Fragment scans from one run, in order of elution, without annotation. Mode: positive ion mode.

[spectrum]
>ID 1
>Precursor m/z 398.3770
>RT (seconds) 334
285.052		3
323.116		13
336.080		3
351.076		5
352.103		3
353.092		3
361.169		2
365.185		3
366.113		100
367.066		13
369.035		9
379.135		14
380.131		15
381.076		8

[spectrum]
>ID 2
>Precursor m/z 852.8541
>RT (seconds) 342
398.351		32
399.393		25
706.389		70
706.682		5
707.413		100
708.443		33
850.701		4
850.894		4

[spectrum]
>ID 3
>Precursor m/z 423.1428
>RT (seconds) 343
201.066		18
278.096		12
283.205		13
309.160		16
361.212		13
377.218		16
385.185		11
387.228		25
391.165		25
403.189		75
403.389		11
404.138		43
405.246		100
406.160		40

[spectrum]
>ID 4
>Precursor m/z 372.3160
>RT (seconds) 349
194.025		2
241.044		4
262.132		8
306.120		9
308.146		51
309.154		9
326.115		100
327.122		20
328.105		6
354.096		34
354.410		3
355.105		7

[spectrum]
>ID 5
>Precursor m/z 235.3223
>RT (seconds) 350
133.132		5
147.063		3
157.070		2
161.124		7
173.135		5
175.149		11
189.133		8
199.107		5
217.125		100
218.185		11
225.986		2

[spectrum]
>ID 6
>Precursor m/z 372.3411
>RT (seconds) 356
207.093		4
232.065		6
241.094		3
260.125		3
262.122		10
288.042		16
306.166		6
308.134		57
309.160		8
326.113		100
327.134		13
353.235		5
354.099		42
355.078		15

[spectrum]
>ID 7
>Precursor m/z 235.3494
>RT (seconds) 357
119.107		5
133.151		6
147.163		3
159.151		5
161.069		8
173.145		7
175.149		22
189.151		31
190.056		5
191.182		3
199.145		11
207.110		4
217.147		100
218.120		10

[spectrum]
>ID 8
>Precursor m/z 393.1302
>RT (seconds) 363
231.106		100
265.161		17
268.192		29
269.147		14
278.952		10
330.073		15
331.134		11
345.179		13
347.092		10
363.115		10
373.139		53
374.154		45
375.062		29
376.080		25

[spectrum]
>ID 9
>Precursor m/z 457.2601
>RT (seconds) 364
267.104		18
314.143		12
369.139		17
396.266		69
397.245		18
403.205		16
409.215		17
421.239		61
422.267		26
437.239		35
438.243		30
439.184		100
440.201		30
441.248		22

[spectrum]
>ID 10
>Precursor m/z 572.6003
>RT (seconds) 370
207.964		19
299.986		25
318.030		28
400.053		29
401.051		28
402.069		19
418.056		60
420.013		27
427.037		56
429.070		20
445.065		100
446.088		24
447.042		33
545.034		29

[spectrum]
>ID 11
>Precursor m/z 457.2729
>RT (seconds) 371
265.155		12
309.131		12
338.142		15
351.111		15
391.234		12
403.304		20
409.177		19
419.258		11
421.208		59
422.218		13
437.216		32
438.189		42
439.237		100
440.150		27

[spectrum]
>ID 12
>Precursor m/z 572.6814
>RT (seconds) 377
207.957		16
299.982		17
318.006		34
400.066		22
401.046		21
402.015		15
418.073		64
420.034		28
427.046		39
429.018		15
445.087		100
446.069		18
447.063		38
545.053		25

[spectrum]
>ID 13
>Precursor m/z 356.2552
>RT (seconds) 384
151.116		23
158.119		20
211.067		18
233.050		28
240.029		28
253.991		26
283.086		22
309.128		18
310.046		23
327.114		22
337.200		90
338.125		20
339.114		100
339.969		21

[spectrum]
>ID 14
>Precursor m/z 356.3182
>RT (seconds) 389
241.970		25
245.068		28
294.997		46
307.040		41
309.085		53
310.121		32
311.096		33
319.146		25
324.195		37
327.113		99
337.007		90
337.294		27
338.171		100
339.128		40

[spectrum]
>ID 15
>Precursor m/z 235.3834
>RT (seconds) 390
109.146		38
119.097		23
121.118		39
133.169		58
135.159		33
147.101		40
159.064		25
161.098		26
163.120		26
173.133		42
175.143		44
189.182		100
191.104		51
217.106		77

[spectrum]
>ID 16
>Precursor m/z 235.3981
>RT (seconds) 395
119.109		8
133.131		26
147.107		7
159.122		17
161.126		8
173.113		13
175.131		25
189.141		60
190.126		6
191.166		5
199.112		18
207.155		6
217.122		100
218.131		10

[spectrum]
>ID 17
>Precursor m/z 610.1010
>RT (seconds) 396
218.068		5
378.052		20
379.052		11
380.111		100
381.073		20
382.078		4
448.076		3
576.081		2
578.153		3
590.270		3
591.159		11
592.186		11
593.130		6
594.078		4

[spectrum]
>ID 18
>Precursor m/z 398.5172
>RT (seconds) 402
166.065		37
225.136		44
231.110		40
253.146		58
327.293		97
337.045		36
339.043		35
339.994		62
369.038		61
379.170		100
380.103		58
381.108		77
382.271		41
383.263		62

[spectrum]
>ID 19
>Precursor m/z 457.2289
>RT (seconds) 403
281.115		13
299.143		12
335.060		16
389.189		12
407.257		11
409.245		17
419.252		36
420.235		18
421.256		35
422.230		13
437.213		100
438.230		41
439.207		89
440.192		29

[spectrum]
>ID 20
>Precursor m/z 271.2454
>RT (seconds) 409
123.039		35
143.147		20
151.117		100
155.160		21
160.209		20
210.928		26
213.053		21
225.124		95
241.171		42
243.157		27
244.177		23
251.071		82
253.131		30
253.805		36

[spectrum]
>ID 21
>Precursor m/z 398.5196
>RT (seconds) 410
241.044		42
242.984		42
309.104		55
323.080		28
325.027		25
337.101		22
354.223		24
356.263		23
361.255		38
379.179		100
380.144		68
380.950		31
381.269		36
389.247		28

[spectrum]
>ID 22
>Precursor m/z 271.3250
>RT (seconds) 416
135.146		10
149.173		10
165.053		43
168.959		24
175.052		19
186.207		19
192.990		26
205.241		34
251.904		100
252.250		33
253.147		70
254.007		85
265.303		37
266.928		83

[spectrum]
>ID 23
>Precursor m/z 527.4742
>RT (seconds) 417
227.077		11
307.181		8
335.227		9
363.183		4
377.264		62
378.237		16
387.223		11
388.246		4
405.239		100
406.258		28
407.250		6
509.198		26
510.227		8
511.198		4

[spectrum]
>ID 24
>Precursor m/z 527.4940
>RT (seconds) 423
199.094		9
253.046		9
335.178		10
377.229		22
387.219		12
405.237		90
406.296		37
407.207		10
423.256		100
424.250		30
425.207		24
509.258		23
510.242		14
511.214		11

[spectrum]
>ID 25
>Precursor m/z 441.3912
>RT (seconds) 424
209.164		18
227.142		20
245.113		14
267.152		29
285.164		22
365.238		15
375.209		39
387.283		22
393.257		22
405.218		60
406.245		25
421.295		17
423.213		100
424.231		34

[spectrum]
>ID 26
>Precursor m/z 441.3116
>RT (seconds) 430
281.168		11
283.136		14
293.047		11
322.122		42
323.164		12
353.234		12
387.242		16
393.203		11
405.204		53
406.202		14
421.251		17
422.283		36
423.229		100
424.199		27

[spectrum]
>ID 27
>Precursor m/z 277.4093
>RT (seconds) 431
121.114		35
135.119		58
149.135		100
159.056		13
161.158		15
163.136		50
177.081		16
187.147		14
195.056		18
221.135		23
235.165		14
241.171		30
259.158		62
261.167		22

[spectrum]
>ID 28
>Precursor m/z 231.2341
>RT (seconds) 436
107.085		15
108.143		8
109.106		13
121.115		20
123.106		44
124.079		26
161.048		13
170.078		9
175.075		14
185.132		22
189.114		19
198.016		11
203.167		19
213.093		100

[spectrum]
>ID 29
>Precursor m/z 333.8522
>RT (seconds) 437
315.169		100
316.151		20
317.132		11

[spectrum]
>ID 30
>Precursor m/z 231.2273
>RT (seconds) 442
109.091		9
121.104		11
123.064		67
124.127		34
161.087		24
170.107		27
171.154		12
175.125		13
185.051		27
189.073		13
198.116		15
203.080		18
212.114		11
213.088		100

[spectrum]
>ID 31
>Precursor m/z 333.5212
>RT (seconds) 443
127.053		7
137.053		6
237.159		8
243.025		8
269.108		8
287.226		11
297.136		19
299.148		7
313.682		6
314.215		15
314.834		6
315.167		100
316.139		8
317.158		93

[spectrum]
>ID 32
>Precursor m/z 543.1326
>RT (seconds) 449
265.111		26
281.115		28
283.132		26
312.108		23
403.306		71
404.287		28
421.286		62
439.192		45
481.159		25
511.158		30
523.187		46
524.150		59
525.228		100
526.108		52

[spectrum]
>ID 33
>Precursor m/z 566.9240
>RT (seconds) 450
283.085		7
336.082		8
421.180		15
463.200		6
479.189		100
480.228		31
509.166		18
510.188		8
517.155		19
518.199		10
547.132		35
548.179		26
549.117		12
550.121		24

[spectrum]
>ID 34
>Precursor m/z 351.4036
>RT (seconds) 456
129.085		15
147.133		10
163.198		9
171.121		15
175.150		25
185.128		14
217.219		33
231.184		23
241.179		69
242.167		14
259.192		100
260.196		13
277.211		17
333.225		10

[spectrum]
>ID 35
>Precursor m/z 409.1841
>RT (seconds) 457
183.158		13
243.124		20
267.125		19
283.116		31
317.156		18
319.174		18
321.101		12
337.193		31
363.186		16
389.220		100
390.212		54
391.149		82
392.177		15
392.929		14

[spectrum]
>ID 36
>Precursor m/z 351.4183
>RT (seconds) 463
129.069		38
147.155		18
157.118		15
171.127		18
173.051		13
175.092		12
185.122		13
217.152		23
231.171		25
241.162		84
259.163		100
277.199		21
325.089		36
333.170		30

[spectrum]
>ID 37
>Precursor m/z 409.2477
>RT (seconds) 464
265.152		14
267.112		20
283.166		19
319.180		17
321.155		16
337.087		17
338.201		14
339.197		30
347.298		15
351.217		14
389.303		62
390.269		26
391.250		100
392.152		15

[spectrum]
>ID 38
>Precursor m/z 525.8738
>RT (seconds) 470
253.134		77
265.156		72
266.162		25
267.205		38
279.105		37
281.114		28
333.140		100
334.194		24
387.227		23
403.226		91
404.255		30
405.218		74
421.240		20
423.239		81

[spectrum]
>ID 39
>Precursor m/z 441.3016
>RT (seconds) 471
225.102		4
227.103		4
229.246		5
281.120		4
349.164		10
365.224		6
387.268		4
393.280		15
405.240		26
406.298		8
422.284		4
423.254		100
424.251		31
425.309		4

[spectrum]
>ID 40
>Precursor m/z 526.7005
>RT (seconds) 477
263.127		19
265.145		40
267.115		31
333.105		10
335.193		12
353.153		12
387.252		30
403.218		12
405.214		16
423.226		100
424.254		18
457.142		9
483.203		10
509.265		17

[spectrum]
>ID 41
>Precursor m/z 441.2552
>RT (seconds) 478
227.162		15
281.160		12
283.139		10
291.160		11
309.108		10
387.235		22
393.211		16
403.213		12
405.263		77
406.256		24
421.235		43
422.167		19
423.234		100
424.226		25

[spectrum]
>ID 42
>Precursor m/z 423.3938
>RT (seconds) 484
223.118		67
241.174		27
244.020		24
245.039		87
265.059		23
295.077		80
307.009		46
309.099		63
351.050		86
369.147		100
370.166		27
404.140		25
405.267		71
406.132		27

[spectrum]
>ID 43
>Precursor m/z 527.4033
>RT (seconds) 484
245.100		10
263.156		25
265.129		22
281.133		10
317.214		13
335.198		12
347.233		9
387.271		100
388.258		32
405.218		98
406.230		26
423.297		18
491.183		9
509.199		8

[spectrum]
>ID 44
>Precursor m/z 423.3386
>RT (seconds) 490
243.103		18
281.189		22
295.171		15
309.075		23
310.063		40
325.296		17
350.112		55
351.175		27
368.161		21
376.198		15
403.242		15
404.234		34
405.266		100
406.275		23

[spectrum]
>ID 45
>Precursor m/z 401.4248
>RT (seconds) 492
129.047		10
183.084		6
201.063		100
202.108		10
277.054		5
311.073		18
329.100		35
359.055		7
364.219		6
365.106		7
373.073		7
382.230		25
383.219		40
384.139		25

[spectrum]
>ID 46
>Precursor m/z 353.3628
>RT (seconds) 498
121.074		17
129.115		24
145.128		15
161.166		20
163.081		23
219.125		19
241.191		19
242.172		34
243.236		74
260.183		46
261.235		100
279.188		17
334.126		57
335.205		54

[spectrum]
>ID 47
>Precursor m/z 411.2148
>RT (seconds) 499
245.158		10
283.181		19
285.164		10
321.195		10
327.189		47
328.172		13
339.142		100
340.140		32
349.210		13
353.148		20
354.189		11
391.232		86
392.217		37
393.260		22

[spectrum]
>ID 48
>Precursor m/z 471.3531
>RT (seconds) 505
291.093		9
319.114		10
320.095		14
335.052		8
348.082		100
349.084		24
361.083		6
364.018		4
365.068		16
366.103		5
389.059		5
401.096		6
429.210		7
453.087		12

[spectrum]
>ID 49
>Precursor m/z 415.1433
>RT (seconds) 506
117.121		2
119.130		100
120.148		5
127.073		6
133.104		16
151.075		4
247.045		6
251.099		2
259.035		6
277.076		11
279.105		6
295.038		34
296.090		2
397.141		16

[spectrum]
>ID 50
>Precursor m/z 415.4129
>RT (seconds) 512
117.103		5
119.139		100
120.097		12
127.042		15
133.070		15
217.095		4
246.955		3
259.024		4
277.055		5
279.117		7
295.067		32
296.011		4
397.080		21
398.125		5

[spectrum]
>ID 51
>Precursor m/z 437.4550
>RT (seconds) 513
219.115		7
253.144		6
259.208		7
273.179		6
303.086		100
304.052		18
319.991		6
393.239		5
407.149		11
418.332		10
418.929		6
419.133		10
420.301		8
421.146		6

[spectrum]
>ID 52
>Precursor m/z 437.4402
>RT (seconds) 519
207.128		6
243.092		15
259.060		5
263.169		5
303.090		100
304.068		18
305.110		5
353.054		5
377.171		7
407.176		16
417.234		8
418.316		10
419.208		13
421.170		7

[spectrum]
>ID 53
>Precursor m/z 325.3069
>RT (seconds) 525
159.070		3
161.084		5
201.161		4
202.111		6
241.090		51
242.050		6
255.089		100
256.081		19
269.091		55
270.120		10
283.092		32
284.080		9
306.315		3
307.086		4

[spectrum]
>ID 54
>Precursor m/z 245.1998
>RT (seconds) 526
122.128		33
123.075		22
135.092		30
137.092		21
138.078		27
184.101		14
212.054		15
213.049		100
213.981		13
217.022		18
227.057		29
227.256		11
229.059		22
230.041		27

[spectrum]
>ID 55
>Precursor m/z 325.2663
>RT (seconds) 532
145.103		5
150.055		4
161.091		4
241.074		22
243.092		3
244.107		8
245.140		4
255.071		30
269.098		100
270.100		8
283.099		9
305.821		4
306.156		16
307.161		9

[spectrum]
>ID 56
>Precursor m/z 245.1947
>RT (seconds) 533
107.090		22
121.138		29
122.057		34
123.062		27
137.019		39
138.133		21
173.146		100
175.104		42
183.118		22
187.161		26
201.053		39
213.120		70
216.029		31
227.056		41

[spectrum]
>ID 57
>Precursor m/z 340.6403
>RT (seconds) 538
155.081		10
186.228		100
187.179		5
200.220		53
201.117		5
213.209		4
216.155		5
255.121		8
256.930		5
268.997		11
283.187		6
287.178		4
321.207		8
322.131		5

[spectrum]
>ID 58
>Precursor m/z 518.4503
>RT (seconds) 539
184.063		87
185.032		4
300.268		4
397.280		3
406.219		3
406.984		2
415.226		4
441.967		3
460.995		3
499.069		5
500.254		100
500.805		2
501.260		28
502.235		10

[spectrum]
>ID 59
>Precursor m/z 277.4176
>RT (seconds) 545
121.149		13
135.122		14
149.158		15
171.133		22
189.127		23
193.149		17
207.133		47
217.189		43
221.103		14
231.183		23
241.144		82
242.172		15
259.174		100
260.193		16

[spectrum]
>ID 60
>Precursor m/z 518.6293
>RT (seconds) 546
184.089		24
258.079		3
330.123		5
360.123		2
418.221		3
472.029		2
473.225		2
480.147		2
499.214		4
499.414		2
500.258		100
501.285		38
502.322		11

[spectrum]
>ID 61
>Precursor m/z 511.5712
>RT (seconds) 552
223.130		15
265.143		100
266.140		30
267.170		67
281.159		14
305.183		12
319.183		19
349.243		12
371.177		14
389.232		69
390.258		23
407.256		53
408.277		19
449.245		11

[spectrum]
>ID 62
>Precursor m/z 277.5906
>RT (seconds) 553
131.142		18
135.146		23
137.144		22
147.162		20
149.161		24
151.102		22
161.150		25
163.164		21
165.095		25
187.137		21
217.170		21
243.214		80
259.183		30
261.241		100

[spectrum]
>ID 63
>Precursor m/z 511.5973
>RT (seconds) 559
225.079		18
249.195		12
265.132		46
266.133		12
267.148		45
319.198		57
320.176		16
349.203		17
389.224		100
390.193		20
407.278		38
408.263		13
467.242		15
493.240		15

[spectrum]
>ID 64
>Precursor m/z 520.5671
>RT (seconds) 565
184.070		100
185.071		6
502.330		84
503.307		25
504.248		3

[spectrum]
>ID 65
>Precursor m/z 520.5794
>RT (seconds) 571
184.067		100
185.061		3
407.098		2
502.272		83
503.240		28
504.270		6

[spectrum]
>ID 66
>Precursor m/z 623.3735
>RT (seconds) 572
369.168		41
423.149		100
424.251		29
441.160		14
477.213		62
478.152		15
495.258		36
551.192		63
552.162		23
569.156		74
570.177		33
604.097		14
605.270		43
606.133		33

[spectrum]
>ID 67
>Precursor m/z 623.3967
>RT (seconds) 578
349.173		24
351.130		23
369.235		40
423.229		99
424.253		31
477.252		29
495.160		55
551.120		55
569.197		79
570.201		27
604.205		88
605.254		61
606.273		99
621.327		100

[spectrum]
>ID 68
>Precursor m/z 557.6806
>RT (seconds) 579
229.179		27
293.155		33
325.174		36
351.134		38
422.155		29
473.362		41
476.897		28
503.336		42
521.407		100
522.249		33
526.141		68
538.143		42
539.356		67
541.345		55

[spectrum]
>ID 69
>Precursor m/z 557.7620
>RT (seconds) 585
243.233		15
261.218		15
279.190		84
403.303		26
409.231		17
419.220		13
503.211		12
521.364		100
522.365		38
525.956		11
538.342		46
539.422		79
540.354		50
541.296		12

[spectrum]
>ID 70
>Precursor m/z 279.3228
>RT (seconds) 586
109.124		16
135.131		25
149.087		23
163.134		15
165.106		31
167.091		15
177.171		23
195.142		19
209.137		23
219.221		23
243.218		100
245.149		21
261.214		83
263.180		32

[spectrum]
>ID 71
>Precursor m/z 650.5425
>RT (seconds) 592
323.097		11
332.133		15
333.133		16
334.149		100
335.163		44
350.184		17
351.113		31
352.143		48
353.133		62
354.101		14
614.272		25
615.076		9
621.234		10
632.299		18

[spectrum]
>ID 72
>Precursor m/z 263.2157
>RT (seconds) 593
109.089		6
121.140		6
123.167		5
133.123		5
135.132		5
147.137		5
149.140		9
161.122		10
163.175		6
165.140		9
175.167		10
189.110		8
245.207		100
246.224		14

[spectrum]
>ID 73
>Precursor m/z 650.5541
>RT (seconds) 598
280.039		17
332.166		17
334.117		83
335.139		39
350.088		15
351.103		42
352.129		52
353.176		100
354.158		14
355.103		23
614.208		14
631.302		27
632.252		26
633.232		24

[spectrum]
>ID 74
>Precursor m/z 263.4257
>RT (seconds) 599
109.125		5
133.124		6
135.132		12
149.102		14
161.141		4
163.163		3
165.156		8
175.152		10
179.149		3
189.202		9
203.085		5
217.118		5
245.210		100
246.147		4

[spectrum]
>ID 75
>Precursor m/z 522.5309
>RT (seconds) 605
184.056		100
185.087		5
504.325		82
505.318		24
506.327		3

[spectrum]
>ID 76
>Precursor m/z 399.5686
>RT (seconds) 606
199.043		40
227.108		9
263.237		7
269.037		13
296.320		22
297.214		13
299.131		100
300.058		15
326.148		9
338.295		22
369.272		9
381.366		14
382.262		11
392.103		8

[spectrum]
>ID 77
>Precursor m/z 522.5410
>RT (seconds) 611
184.086		100
185.057		7
409.192		3
476.252		3
503.284		4
504.315		95
505.319		28
506.265		3
511.496		2

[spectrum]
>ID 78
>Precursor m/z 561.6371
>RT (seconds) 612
318.321		43
319.323		19
413.330		18
417.391		19
419.406		19
431.409		58
433.454		29
435.364		18
445.402		33
449.332		19
525.443		100
526.392		30
543.427		74
544.429		32

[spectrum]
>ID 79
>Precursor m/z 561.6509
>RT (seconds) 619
283.200		11
293.159		10
318.314		100
319.342		16
413.262		9
431.395		11
449.349		8
461.010		10
502.214		11
542.377		19
543.388		35
544.107		16
544.434		13
545.260		11

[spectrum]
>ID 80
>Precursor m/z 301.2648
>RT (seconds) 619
170.806		17
175.116		10
177.960		27
214.147		12
242.022		12
245.041		100
255.259		15
257.073		26
271.178		21
281.197		11
282.288		73
283.269		47
286.834		15
298.866		13

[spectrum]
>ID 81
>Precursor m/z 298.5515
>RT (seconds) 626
227.209		19
229.178		100
243.020		18
260.146		27
268.301		24
269.334		15
279.147		68
281.230		3

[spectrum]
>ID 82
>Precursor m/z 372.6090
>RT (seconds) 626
258.241		7
266.961		8
283.262		100
284.072		9
284.288		15
300.286		14
310.362		8
326.992		7
329.240		8
353.146		20
354.059		8
354.399		14
355.239		46
356.032		10

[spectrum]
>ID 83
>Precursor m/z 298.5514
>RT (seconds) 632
123.162		4
163.112		7
165.105		3
241.022		6
243.145		8
245.125		3
251.244		5
255.099		4
261.240		11
262.068		4
269.061		11
279.199		100
280.215		14
281.038		3

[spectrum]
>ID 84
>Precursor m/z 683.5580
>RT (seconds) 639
243.040		12
271.134		11
287.149		13
331.111		9
419.216		37
435.138		15
463.172		14
557.236		31
558.250		12
597.254		100
598.264		34
611.261		11
665.346		9
666.579		12

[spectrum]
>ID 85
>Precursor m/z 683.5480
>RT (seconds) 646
287.168		18
391.192		18
419.215		26
430.097		35
431.134		29
450.278		24
451.275		54
557.282		31
597.280		37
598.207		28
611.199		17
664.301		33
665.343		22
666.610		100

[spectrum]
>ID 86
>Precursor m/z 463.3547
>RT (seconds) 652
199.093		21
305.112		9
337.118		100
338.172		18
351.030		15
377.171		22
384.275		51
418.122		10
427.287		13
443.350		34
444.243		27
445.232		26
446.266		13
447.269		15

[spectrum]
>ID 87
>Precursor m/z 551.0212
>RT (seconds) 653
243.074		23
281.092		15
299.124		40
300.087		15
425.225		17
433.234		44
465.288		11
514.234		17
515.218		17
531.248		61
531.399		12
532.258		100
533.206		70
534.227		27

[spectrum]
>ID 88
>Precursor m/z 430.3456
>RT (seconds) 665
311.298		100
312.276		20
319.186		19
412.273		3

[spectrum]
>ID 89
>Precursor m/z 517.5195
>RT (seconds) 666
276.167		29
305.091		33
355.208		27
374.292		59
375.296		28
403.941		30
413.081		43
456.363		28
471.202		29
471.976		74
498.301		93
499.288		100
500.310		88
501.443		46

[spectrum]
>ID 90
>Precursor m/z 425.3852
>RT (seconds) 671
227.100		8
263.131		6
265.204		7
281.149		16
301.143		4
309.133		5
337.099		4
365.164		100
366.208		19
369.097		4
389.251		31
390.253		11
407.257		78
408.276		24

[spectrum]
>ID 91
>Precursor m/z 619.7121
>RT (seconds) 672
479.241		3
499.343		100
500.311		38
501.301		9
515.353		3
533.321		2
539.250		19
540.293		7
602.348		4
603.396		6
609.522		2

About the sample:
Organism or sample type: Fungi
Instrument: amaZon X
Preparation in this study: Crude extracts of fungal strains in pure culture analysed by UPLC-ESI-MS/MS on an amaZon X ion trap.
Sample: material: crude extract of pure fungal culture; setting: root endosphere isolate; method: UPLC-ESI-MS/MS, amaZon X
Dataset: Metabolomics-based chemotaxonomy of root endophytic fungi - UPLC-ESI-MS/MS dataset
